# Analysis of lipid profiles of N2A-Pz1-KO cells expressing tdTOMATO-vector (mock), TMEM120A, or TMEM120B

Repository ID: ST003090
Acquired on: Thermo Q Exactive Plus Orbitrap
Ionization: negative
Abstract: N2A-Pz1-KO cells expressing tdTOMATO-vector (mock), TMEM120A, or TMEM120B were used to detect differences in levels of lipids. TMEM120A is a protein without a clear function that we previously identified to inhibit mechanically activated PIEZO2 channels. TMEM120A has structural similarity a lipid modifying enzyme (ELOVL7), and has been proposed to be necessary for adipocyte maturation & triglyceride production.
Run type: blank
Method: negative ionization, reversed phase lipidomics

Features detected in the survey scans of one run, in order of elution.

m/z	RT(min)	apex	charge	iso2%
541.3379	17.01	2.3e4	-	-
289.0134	17.01	2.2e4	-	-
257.0041	17.02	1.9e4	-	-
375.9847	17.02	1.9e4	-	-
289.9980	17.03	3.0e4	-	-
665.3545	17.03	2.4e4	-	-
209.0794	17.03	2.4e4	-	-
242.9799	17.03	2.2e4	-	-
230.8693	17.03	2.1e4	-	-
503.2054	17.03	2.0e4	-	-
293.0283	17.04	2.7e4	-	-
217.1080	17.04	2.2e4	-	-
301.0095	17.04	2.0e4	-	-
654.8864	17.04	1.8e4	-	-
281.1427	17.04	1.7e4	-	-
829.8756	17.05	5.4e4	-	-
374.8795	17.05	2.0e4	-	-
429.0537	17.06	7.4e4	1	-
212.9883	17.06	2.2e4	-	-
269.1756	17.06	1.8e4	-	-
257.9472	17.07	2.3e4	-	-
469.2027	17.07	2.3e4	-	-
539.5038	17.07	1.8e4	-	-
627.9480	17.07	1.8e4	-	-
313.1914	17.08	2.3e4	-	-
253.1057	17.08	1.9e4	-	-
373.9914	17.08	1.8e4	-	-
316.9209	17.08	1.8e4	-	-
321.2102	17.09	2.5e4	-	-
625.9181	17.09	2.3e4	-	-
321.9241	17.09	1.9e4	-	-
261.0026	17.10	2.5e4	-	-
259.9085	17.10	1.9e4	-	-
301.2171	17.10	1.8e4	-	-
412.3430	17.10	1.8e4	-	-
815.8601	17.11	3.2e4	-	-
430.0573	17.11	2.8e4	-	-
439.3790	17.11	2.5e4	-	-
475.0301	17.11	2.2e4	-	-
591.2885	17.11	1.7e4	-	-
241.1445	17.12	2.7e4	-	-
830.8790	17.12	2.4e4	-	-
371.0164	17.12	2.1e4	-	-
402.9903	17.12	2.0e4	-	-
813.8446	17.12	1.9e4	-	-
243.1965	17.12	1.9e4	-	-
492.8885	17.13	5.2e4	-	-
320.9967	17.13	2.3e4	-	-
301.1655	17.13	1.9e4	-	-
213.0152	17.14	2.3e4	-	-
464.0150	17.14	2.0e4	-	-
283.1550	17.14	1.8e4	-	-
432.0501	17.14	1.8e4	-	-
453.3946	17.14	1.8e4	-	-
623.9534	17.15	5.2e4	-	-
801.8447	17.15	1.8e4	-	-
317.2502	17.15	1.7e4	-	-
426.8890	17.16	2.3e4	-	-
299.1490	17.16	2.0e4	-	-
816.8634	17.16	1.9e4	-	-
775.6151	17.16	1.8e4	-	-
708.8960	17.16	1.7e4	-	-
569.0158	17.17	2.4e4	-	-
434.8647	17.17	2.1e4	-	-
300.9732	17.17	1.9e4	-	-
283.2279	17.17	1.8e4	-	-
243.1600	17.17	3.0e4	-	-
483.2181	17.17	2.0e4	-	-
269.8376	17.17	1.9e4	-	-
214.1893	17.17	1.8e4	-	-
345.2814	17.18	2.2e4	-	-
257.1393	17.18	1.9e4	-	-
383.3164	17.19	2.0e4	-	-
431.8739	17.19	2.0e4	-	-
239.0955	17.20	4.9e4	-	-
212.9883	17.20	2.2e4	-	-
512.9488	17.20	1.8e4	-	-
239.1288	17.21	7.0e4	-	-
239.2016	17.21	2.3e4	-	-
411.3477	17.21	2.1e4	-	-
248.0800	17.21	2.0e4	-	-
259.1185	17.22	2.2e4	-	-
380.7972	17.22	2.1e4	-	-
237.8613	17.22	2.0e4	-	-
301.2170	17.22	1.9e4	-	-
255.1602	17.23	3.5e4	-	-
455.1869	17.23	2.7e4	-	-
694.9575	17.23	2.2e4	-	-
408.1905	17.23	2.2e4	-	-
348.9656	17.23	2.0e4	-	-
235.0403	17.23	1.9e4	-	-
240.0235	17.24	2.0e4	-	-
370.0334	17.24	1.9e4	-	-
512.0606	17.24	1.8e4	-	-
243.1236	17.24	1.8e4	-	-
491.8689	17.24	3.2e4	-	-
431.3367	17.24	2.4e4	-	-
589.0030	17.24	2.3e4	-	-
353.1198	17.24	2.0e4	-	-
210.0383	17.24	1.9e4	-	-
446.9690	17.25	4.2e4	-	-
432.9533	17.25	3.0e4	-	-
400.2548	17.25	2.1e4	-	-
407.8161	17.26	1.9e4	-	-
489.8978	17.26	1.8e4	-	-
239.0955	17.27	5.3e4	-	-
235.9791	17.27	2.1e4	-	-
548.9125	17.27	2.1e4	-	-
242.9799	17.27	1.9e4	-	-
341.1286	17.27	1.9e4	-	-
649.9531	17.28	2.1e4	-	-
286.2022	17.29	2.2e4	-	-
264.8801	17.29	2.0e4	-	-
243.1965	17.29	1.9e4	-	-
313.0610	17.29	1.9e4	-	-
245.1393	17.29	1.8e4	-	-
279.1634	17.30	3.3e4	-	-
290.9845	17.30	2.7e4	-	-
439.3791	17.30	2.2e4	-	-
539.5037	17.30	2.1e4	-	-
387.0036	17.30	2.0e4	-	-
263.9655	17.30	4.9e4	-	-
318.9044	17.30	4.3e4	-	-
409.1663	17.30	3.1e4	-	-
423.9146	17.30	2.3e4	-	-
624.9553	17.30	1.8e4	-	-
407.0067	17.30	1.8e4	-	-
316.9209	17.30	1.8e4	-	-
517.0288	17.30	1.7e4	-	-
493.8660	17.31	2.0e4	-	-
474.9779	17.31	2.0e4	-	-
446.9816	17.31	1.8e4	-	-
238.9687	17.31	1.7e4	-	-
491.0695	17.32	2.2e4	-	-
318.2283	17.32	1.8e4	-	-
239.1289	17.33	7.2e4	-	-
405.8191	17.33	2.3e4	-	-
219.8553	17.34	2.9e4	-	-
241.9833	17.34	2.1e4	-	-
626.8919	17.34	2.0e4	-	-
283.1551	17.34	1.8e4	-	-
259.9084	17.34	1.7e4	-	-
314.0601	17.35	2.0e4	-	-
342.1276	17.35	1.7e4	-	-
215.0924	17.36	3.3e4	-	-
544.9657	17.36	3.1e4	-	-
234.1580	17.36	2.2e4	-	-
654.8863	17.36	1.8e4	-	-
343.9085	17.36	2.9e4	-	-
398.9817	17.36	2.5e4	-	-
264.8801	17.36	2.0e4	-	-
212.9472	17.36	1.8e4	-	-
309.2798	17.36	1.8e4	-	-
529.9618	17.36	1.7e4	-	-
285.9995	17.37	5.8e4	-	-
397.1583	17.37	2.3e4	-	-
203.9999	17.37	2.1e4	-	-
285.0830	17.38	2.0e4	-	-
536.9932	17.38	1.9e4	-	-
318.9741	17.38	1.9e4	-	-
384.9970	17.38	1.8e4	-	-
271.8347	17.38	1.8e4	-	-
257.9472	17.40	2.1e4	-	-
301.2171	17.40	1.9e4	-	-
464.8501	17.40	1.8e4	-	-
1053.8872	17.41	6.9e4	-	-
498.9694	17.41	2.9e4	-	-
217.1080	17.41	1.9e4	-	-
394.9757	17.41	1.8e4	-	-
375.9848	17.42	2.3e4	-	-
257.1757	17.42	2.3e4	-	-
290.9845	17.42	2.3e4	-	-
383.3164	17.42	1.9e4	-	-
857.9088	17.43	1.9e4	-	-
1054.8904	17.43	5.4e4	1	-
340.9340	17.43	2.7e4	-	-
287.0395	17.43	2.4e4	-	-
343.1759	17.43	2.1e4	-	-
344.8860	17.44	3.0e4	-	-
211.0975	17.45	4.7e4	-	-
279.1271	17.45	2.5e4	-	-
285.2069	17.45	2.1e4	-	-
411.3477	17.45	1.9e4	-	-
871.9242	17.46	2.4e4	1	-
243.8993	17.46	2.3e4	-	-
426.8890	17.46	1.8e4	-	-
508.9970	17.46	1.8e4	-	-
309.2046	17.46	1.8e4	-	-
369.3007	17.47	2.4e4	-	-
243.1237	17.47	2.4e4	-	-
489.9871	17.47	2.0e4	-	-
257.1393	17.47	1.8e4	-	-
649.9532	17.47	1.7e4	-	-
433.0446	17.48	2.0e4	-	-
316.0594	17.48	1.9e4	-	-
483.2182	17.48	1.8e4	-	-
235.0404	17.49	2.4e4	-	-
455.0133	17.49	2.2e4	-	-
434.8647	17.49	2.1e4	-	-
708.8957	17.49	2.0e4	-	-
263.9937	17.49	4.2e4	-	-
293.0284	17.49	2.1e4	-	-
259.1186	17.50	2.1e4	-	-
261.0025	17.50	1.8e4	-	-
255.1032	17.50	1.8e4	-	-
243.0360	17.50	1.8e4	-	-
239.1289	17.51	7.7e4	-	-
221.8523	17.51	2.0e4	-	-
248.0800	17.51	1.9e4	-	-
373.9914	17.53	2.2e4	-	-
301.1654	17.53	1.8e4	-	-
432.0498	17.54	2.1e4	-	-
304.9712	17.55	2.6e4	-	-
405.8191	17.55	1.9e4	-	-
481.0213	17.55	1.9e4	-	-
348.9657	17.56	2.0e4	-	-
269.1757	17.56	1.8e4	-	-
283.0797	17.57	3.2e4	-	-
315.1811	17.57	2.2e4	-	-
489.8978	17.57	1.9e4	-	-
345.2815	17.57	1.8e4	-	-
589.0031	17.57	1.8e4	-	-
651.9118	17.58	3.8e4	-	-
550.9097	17.58	3.4e4	-	-
491.0694	17.58	2.5e4	-	-
300.9733	17.58	2.1e4	-	-
263.1135	17.58	1.9e4	-	-
301.2171	17.58	1.8e4	-	-
200.9609	17.58	1.8e4	-	-
411.3478	17.58	1.7e4	-	-
405.1032	17.59	3.1e4	-	-
209.9490	17.59	2.9e4	-	-
500.9665	17.59	2.2e4	-	-
409.4048	17.60	1.9e4	-	-
258.9310	17.60	1.8e4	-	-
503.2055	17.61	1.8e4	-	-
371.0164	17.61	1.7e4	-	-
484.9527	17.62	2.5e4	-	-
287.1497	17.62	1.8e4	-	-
665.3543	17.62	1.7e4	-	-
299.1489	17.62	2.4e4	-	-
225.0242	17.62	2.1e4	-	-
346.8830	17.62	2.0e4	-	-
434.8648	17.62	1.9e4	-	-
374.8795	17.62	1.8e4	-	-
378.9943	17.62	1.8e4	-	-
402.9904	17.62	1.7e4	-	-
475.0300	17.63	2.2e4	-	-
313.1914	17.63	2.0e4	-	-
370.0334	17.63	1.9e4	-	-
539.5038	17.63	1.7e4	-	-
430.0575	17.64	2.8e4	-	-
708.8961	17.64	2.5e4	-	-
225.1860	17.64	1.9e4	-	-
202.9397	17.65	3.2e4	-	-
341.1286	17.65	2.1e4	-	-
201.9575	17.65	2.0e4	-	-
239.2016	17.66	2.2e4	-	-
455.9944	17.66	2.0e4	-	-
649.9532	17.66	2.0e4	-	-
227.1653	17.67	3.4e4	-	-
313.0611	17.67	2.5e4	-	-
389.2695	17.67	2.2e4	-	-
344.1262	17.67	2.1e4	-	-
349.8576	17.67	2.1e4	-	-
320.9967	17.68	2.6e4	-	-
213.0152	17.68	2.0e4	-	-
273.0979	17.68	1.8e4	-	-
505.2286	17.68	1.8e4	-	-
217.0285	17.68	4.5e4	-	-
615.9285	17.68	2.8e4	-	-
408.1904	17.68	2.4e4	-	-
541.3380	17.68	2.1e4	-	-
233.0431	17.68	1.8e4	-	-
407.8162	17.68	1.7e4	-	-
239.0955	17.69	5.2e4	-	-
405.9242	17.69	2.1e4	-	-
301.0095	17.69	2.0e4	-	-
426.0004	17.69	1.9e4	-	-
418.3253	17.70	2.4e4	-	-
446.9815	17.70	2.2e4	-	-
206.9423	17.70	1.9e4	-	-
321.9241	17.71	2.1e4	-	-
343.9974	17.71	1.8e4	-	-
235.9791	17.72	2.0e4	-	-
411.3477	17.72	1.9e4	-	-
529.2590	17.72	1.8e4	-	-
300.9732	17.72	1.8e4	-	-
203.0925	17.72	1.7e4	-	-
285.0830	17.72	1.7e4	-	-
320.9015	17.73	2.6e4	-	-
229.1080	17.73	1.9e4	-	-
591.2886	17.73	1.9e4	-	-
407.2831	17.73	1.8e4	-	-
245.1030	17.73	1.8e4	-	-
238.9688	17.73	1.8e4	-	-
508.9971	17.74	2.2e4	-	-
286.9275	17.74	1.9e4	-	-
510.2891	17.74	1.8e4	-	-
444.9726	17.75	2.3e4	-	-
279.1271	17.75	1.8e4	-	-
241.9855	17.75	1.7e4	-	-
371.0164	17.75	1.9e4	-	-
589.0031	17.75	1.9e4	-	-
453.3946	17.75	1.8e4	-	-
482.2578	17.76	1.9e4	-	-
532.0477	17.76	1.8e4	-	-
341.2226	17.77	2.3e4	-	-
298.2467	17.77	1.9e4	-	-
242.9800	17.77	1.7e4	-	-
318.9495	17.78	4.8e4	-	-
279.1634	17.78	3.2e4	-	-
475.0301	17.78	2.6e4	-	-
243.0360	17.78	1.9e4	-	-
384.9970	17.78	1.7e4	-	-
285.2070	17.78	1.7e4	-	-
200.9401	17.78	1.7e4	-	-
239.0952	17.79	4.5e4	-	-
303.9724	17.79	2.0e4	-	-
775.6150	17.79	1.7e4	-	-
253.1446	17.80	3.1e4	-	-
283.2279	17.80	1.9e4	-	-
230.8693	17.80	1.8e4	-	-
293.9818	17.81	1.8e4	-	-
223.1339	17.81	2.5e4	-	-
418.9371	17.81	2.2e4	-	-
285.0830	17.81	2.2e4	-	-
259.9085	17.81	2.1e4	-	-
328.9784	17.82	2.5e4	-	-
409.0667	17.82	2.4e4	-	-
616.0226	17.82	2.1e4	-	-
239.2017	17.82	1.9e4	-	-
401.8672	17.82	1.8e4	-	-
464.0149	17.82	1.8e4	-	-
464.8501	17.83	2.0e4	-	-
431.3368	17.83	1.8e4	-	-
552.9067	17.84	3.5e4	-	-
264.1604	17.84	2.3e4	-	-
293.0283	17.85	2.0e4	-	-
439.3790	17.85	1.9e4	-	-
591.9775	17.85	1.9e4	-	-
493.8660	17.85	1.8e4	-	-
343.1759	17.85	1.7e4	-	-
317.8670	17.86	2.1e4	-	-
212.9883	17.87	2.1e4	-	-
258.9310	17.87	2.1e4	-	-
649.9533	17.87	1.9e4	-	-
341.1286	17.87	1.8e4	-	-
239.1288	17.88	6.6e4	-	-
209.0794	17.88	2.2e4	-	-
213.0768	17.88	1.9e4	-	-
301.1655	17.88	1.7e4	-	-
243.1965	17.89	2.0e4	-	-
309.2045	17.89	1.9e4	-	-
346.2596	17.90	2.0e4	-	-
259.1186	17.91	2.0e4	-	-
397.1583	17.91	1.9e4	-	-
319.8641	17.91	1.8e4	-	-
596.0346	17.92	2.4e4	-	-
227.0925	17.92	2.3e4	-	-
261.0025	17.92	2.0e4	-	-
489.8978	17.92	1.8e4	-	-
512.9489	17.93	2.5e4	-	-
320.9015	17.93	2.0e4	-	-
383.3165	17.93	1.8e4	-	-
299.1489	17.94	2.1e4	-	-
213.0151	17.94	2.5e4	-	-
257.0042	17.94	2.4e4	-	-
289.0134	17.94	2.2e4	-	-
225.0242	17.94	1.7e4	-	-
625.9187	17.94	1.7e4	-	-
430.9462	17.95	3.1e4	-	-
788.9770	17.95	2.5e4	-	-
373.2745	17.95	2.4e4	-	-
286.2022	17.95	1.8e4	-	-
314.0602	17.95	1.8e4	-	-
775.6153	17.95	1.7e4	-	-
243.1237	17.96	2.2e4	-	-
266.9628	17.96	1.7e4	-	-
301.0094	17.97	2.1e4	-	-
206.9423	17.97	1.8e4	-	-
626.8916	17.97	1.8e4	-	-
395.9495	17.97	1.7e4	-	-
484.9527	17.98	2.0e4	-	-
205.0391	17.99	2.5e4	-	-
321.2103	17.99	1.7e4	-	-
265.9626	17.99	1.7e4	-	-
591.9775	18.00	1.8e4	-	-
411.3477	18.00	1.8e4	-	-
245.1029	18.00	1.8e4	-	-
239.0953	18.00	5.4e4	-	-
407.0068	18.00	2.4e4	-	-
248.0800	18.01	1.9e4	-	-
229.1808	18.01	1.7e4	-	-
432.0128	18.02	3.0e4	-	-
201.0768	18.02	2.3e4	-	-
273.0979	18.02	1.7e4	-	-
434.8646	18.02	1.7e4	-	-
394.9756	18.03	1.9e4	-	-
259.9084	18.04	2.4e4	-	-
